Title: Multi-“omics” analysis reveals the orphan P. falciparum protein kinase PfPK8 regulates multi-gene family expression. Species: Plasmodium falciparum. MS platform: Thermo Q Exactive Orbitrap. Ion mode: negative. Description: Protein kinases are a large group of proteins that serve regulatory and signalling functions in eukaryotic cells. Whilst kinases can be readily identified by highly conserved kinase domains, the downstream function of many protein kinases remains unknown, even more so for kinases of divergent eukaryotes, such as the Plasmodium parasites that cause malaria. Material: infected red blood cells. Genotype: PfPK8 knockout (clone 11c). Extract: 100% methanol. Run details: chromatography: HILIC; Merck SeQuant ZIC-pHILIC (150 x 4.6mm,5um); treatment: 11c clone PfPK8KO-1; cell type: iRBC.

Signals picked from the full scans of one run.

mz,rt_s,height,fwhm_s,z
166.957,1574,2.2e7,19,1
347.886,1574,1.9e7,15,1
162.960,1574,1.8e7,18,-
206.950,1574,1.6e7,20,1
144.976,1574,1.6e7,21,-
184.968,1574,1.4e7,20,1
506.832,1574,1.1e7,15,1
140.978,1574,9.3e6,22,1
312.914,1574,8.4e6,17,1
268.925,1574,5.7e6,17,-
190.955,1574,4.2e6,16,-
150.963,1574,3.6e6,14,-
718.761,1574,2.9e6,15,1
168.973,1574,2.3e6,16,-
256.927,1574,2.2e6,15,-
665.779,1574,2.0e6,15,1
96.988,1574,1.4e6,18,-
1036.655,1574,9.7e5,11,-
246.943,1574,8.8e5,17,-
844.724,1574,8.7e5,10,-
802.742,1574,8.6e5,12,-
877.707,1574,7.2e5,11,-
738.758,1574,1.4e6,13,1
296.921,1574,1.0e6,10,-
526.830,1574,1.0e6,13,-
295.405,1574,9.9e5,12,-
537.833,1574,6.4e5,12,-
632.794,1575,1.5e6,12,-
401.370,1575,1.4e6,14,-
771.744,1575,1.2e6,15,-
1014.672,1575,1.1e6,15,1
613.800,1575,1.1e6,13,-
696.776,1575,6.1e5,13,-
188.957,1576,9.8e5,4,-
368.885,1576,9.3e5,14,-
152.978,1578,6.2e5,13,-
122.960,1579,6.1e5,7,-
204.913,1599,6.0e5,8,1
220.887,1609,9.0e5,27,1
156.914,1613,8.3e5,18,-
512.685,1615,6.5e5,15,1
398.818,1616,8.1e5,15,1
200.903,1616,7.7e5,17,-
254.872,1616,6.7e5,15,-
536.730,1616,6.3e5,15,-
236.861,1617,1.3e7,16,1
154.916,1617,5.3e6,17,1
198.905,1617,5.1e6,18,-
336.818,1617,3.4e6,15,1
292.828,1617,2.1e6,15,-
374.773,1617,2.0e6,15,1
436.774,1617,1.8e6,15,1
260.906,1617,1.5e6,18,1
298.862,1617,1.4e6,16,-
216.916,1617,1.4e6,19,-
116.960,1618,2.5e7,22,-
160.949,1618,1.6e7,22,1
118.958,1618,1.8e6,22,-
100.965,1618,1.0e6,21,-
430.740,1618,8.0e5,14,-
294.826,1618,6.1e5,15,-
144.955,1620,6.7e5,21,-
293.176,1672,2.8e6,11,1
171.139,1675,6.3e5,17,1
94.980,1681,1.1e6,9,-
166.054,1683,1.0e6,26,-
94.980,1684,9.7e5,10,-
112.986,1687,2.3e7,20,-
277.145,1699,6.9e5,26,1
112.986,1700,2.7e7,12,1
225.161,1700,9.6e6,37,-
283.264,1700,6.9e6,32,1
213.161,1701,3.8e6,33,-
515.330,1701,1.8e6,43,-
241.156,1701,1.7e6,43,-
367.224,1701,7.2e5,30,-
255.262,1703,7.2e5,5,-
399.250,1704,3.9e6,31,1
487.306,1704,2.1e6,37,1
149.995,1704,8.9e5,26,-
207.012,1704,7.4e5,14,1
269.249,1704,7.2e5,28,-
451.329,1705,2.9e7,38,1
677.497,1705,2.0e7,34,1
739.498,1705,1.8e7,31,1
513.330,1705,1.6e7,29,1
114.936,1705,4.2e6,29,-
116.935,1705,1.8e6,34,-
281.249,1705,1.5e6,28,-
226.165,1705,1.4e6,35,-
257.239,1705,1.0e6,28,-
143.083,1705,8.1e5,39,-
227.220,1706,9.1e5,9,-
255.255,1706,6.4e5,5,-
227.211,1707,9.3e5,5,-
489.305,1708,6.4e5,39,-
227.226,1710,1.7e6,5,1
311.169,1711,2.6e6,26,1
325.184,1711,2.2e6,28,-
453.336,1711,1.3e6,38,1
297.153,1711,9.2e5,26,-
255.262,1711,8.9e5,5,-
135.945,1711,8.5e5,31,-
199.170,1711,5.8e6,17,1
241.217,1711,1.2e6,27,-
369.251,1711,1.1e6,31,1
467.324,1711,7.8e5,31,-
253.217,1711,5.9e5,20,-
227.202,1712,1.1e8,22,1
255.233,1712,5.2e7,29,1
279.233,1712,3.0e6,25,-
212.075,1712,1.5e6,16,-
265.148,1712,1.2e6,24,1
271.228,1712,6.7e5,17,1
391.285,1713,8.0e5,14,1
227.220,1716,6.9e5,10,-
112.986,1724,1.8e7,30,-
112.986,1754,1.4e7,7,-
